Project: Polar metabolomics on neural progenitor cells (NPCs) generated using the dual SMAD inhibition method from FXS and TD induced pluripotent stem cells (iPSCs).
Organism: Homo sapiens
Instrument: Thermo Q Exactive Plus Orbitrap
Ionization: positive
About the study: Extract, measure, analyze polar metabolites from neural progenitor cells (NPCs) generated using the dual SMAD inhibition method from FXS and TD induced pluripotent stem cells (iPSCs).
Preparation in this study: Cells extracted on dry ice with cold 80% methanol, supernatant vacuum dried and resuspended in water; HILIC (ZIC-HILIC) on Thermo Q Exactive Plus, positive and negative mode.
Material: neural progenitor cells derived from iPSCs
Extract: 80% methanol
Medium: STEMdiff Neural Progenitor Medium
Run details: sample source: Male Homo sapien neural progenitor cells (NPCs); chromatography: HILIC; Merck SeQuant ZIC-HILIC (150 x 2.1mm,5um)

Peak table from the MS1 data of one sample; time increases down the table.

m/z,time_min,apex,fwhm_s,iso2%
236.149,1.30,3.8e4,40,-
178.086,1.34,4.5e4,48,-
153.091,1.34,4.5e4,30,-
197.153,1.34,4.2e4,17,-
154.061,1.34,3.9e4,30,-
252.159,1.34,3.3e4,6,-
154.097,1.37,1.8e5,104,-
138.103,1.37,1.4e5,104,-
167.093,1.37,1.1e5,104,-
74.080,1.37,7.8e4,98,-
178.109,1.37,6.8e4,98,-
78.956,1.37,6.2e4,33,-
168.946,1.37,5.9e4,24,-
165.113,1.37,5.8e4,89,-
76.076,1.37,5.1e4,50,-
142.097,1.37,5.1e4,98,-
183.149,1.37,4.8e4,23,-
141.051,1.37,4.1e4,29,-
400.887,1.37,4.0e4,23,-
174.149,1.37,3.9e4,22,-
187.108,1.37,3.5e4,30,-
124.112,1.37,3.5e4,10,-
212.033,1.37,3.3e4,23,-
129.102,1.39,2.2e5,126,-
96.056,1.39,1.1e5,99,-
174.112,1.39,4.0e4,27,-
155.093,1.39,3.9e4,27,-
139.061,1.39,3.7e4,24,-
140.107,1.39,3.5e4,29,-
161.071,1.39,3.5e4,10,-
251.164,1.39,3.0e4,14,-
195.138,1.42,4.7e4,14,-
141.077,1.44,6.9e4,104,-
151.061,1.44,4.6e4,12,-
244.097,1.44,4.2e4,52,-
127.062,1.47,4.2e4,30,-
388.393,1.47,4.1e4,17,-
124.052,1.49,4.5e4,22,-
419.315,1.49,4.0e4,50,-
164.107,1.49,4.0e4,26,-
